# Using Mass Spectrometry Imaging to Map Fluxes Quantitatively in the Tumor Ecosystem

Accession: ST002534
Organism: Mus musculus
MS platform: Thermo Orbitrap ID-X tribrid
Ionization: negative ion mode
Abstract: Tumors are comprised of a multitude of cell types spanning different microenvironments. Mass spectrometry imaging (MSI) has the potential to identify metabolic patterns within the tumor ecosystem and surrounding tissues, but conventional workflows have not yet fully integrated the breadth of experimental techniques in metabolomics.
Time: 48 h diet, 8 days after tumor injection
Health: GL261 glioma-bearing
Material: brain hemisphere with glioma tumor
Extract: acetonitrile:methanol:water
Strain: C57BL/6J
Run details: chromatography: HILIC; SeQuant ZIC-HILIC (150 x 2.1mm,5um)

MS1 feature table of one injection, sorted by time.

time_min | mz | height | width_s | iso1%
7.40 | 80.965 | 2.9e3 | 17 | -
7.40 | 156.936 | 2.7e3 | 7 | -
7.40 | 314.966 | 2.5e3 | 11 | -
7.40 | 80.975 | 1.9e3 | 17 | -
7.43 | 138.040 | 4.9e3 | 15 | -
7.43 | 154.947 | 3.9e3 | 9 | -
7.47 | 445.054 | 2.0e4 | 11 | 19
7.47 | 135.028 | 1.8e4 | 15 | -
7.47 | 253.057 | 4.2e3 | 13 | -
7.47 | 450.072 | 3.6e3 | 9 | -
7.47 | 451.075 | 3.3e3 | 8 | -
7.47 | 452.079 | 3.2e3 | 9 | -
7.47 | 454.085 | 3.1e3 | 9 | -
7.47 | 152.986 | 2.4e3 | 17 | -
7.50 | 149.009 | 8.5e3 | 8 | -
7.50 | 123.902 | 6.1e3 | 24 | -
7.50 | 189.052 | 6.0e3 | 10 | 21
7.50 | 193.035 | 5.6e3 | 13 | -
7.50 | 88.988 | 3.3e3 | 19 | -
7.50 | 210.025 | 3.2e3 | 21 | -
7.50 | 209.049 | 2.8e3 | 11 | -
7.50 | 205.035 | 2.4e3 | 19 | -
7.50 | 208.046 | 2.2e3 | 13 | -
7.50 | 207.042 | 1.9e3 | 11 | -
7.50 | 211.028 | 1.8e3 | 23 | -
7.53 | 99.926 | 1.3e4 | 8 | -
7.53 | 134.047 | 1.2e4 | 8 | -
7.53 | 172.958 | 1.2e4 | 6 | -
7.53 | 166.054 | 1.2e4 | 13 | -
7.53 | 213.035 | 9.9e3 | 23 | -
7.53 | 234.914 | 8.6e3 | 28 | -
7.53 | 252.925 | 7.1e3 | 32 | -
7.53 | 83.025 | 6.6e3 | 8 | -
7.53 | 174.040 | 6.5e3 | 10 | -
7.53 | 124.007 | 6.0e3 | 17 | -
7.53 | 92.022 | 5.9e3 | 8 | -
7.53 | 242.052 | 5.7e3 | 8 | -
7.53 | 117.929 | 4.5e3 | 13 | -
7.53 | 102.056 | 4.3e3 | 8 | -
7.53 | 98.025 | 4.3e3 | 19 | -
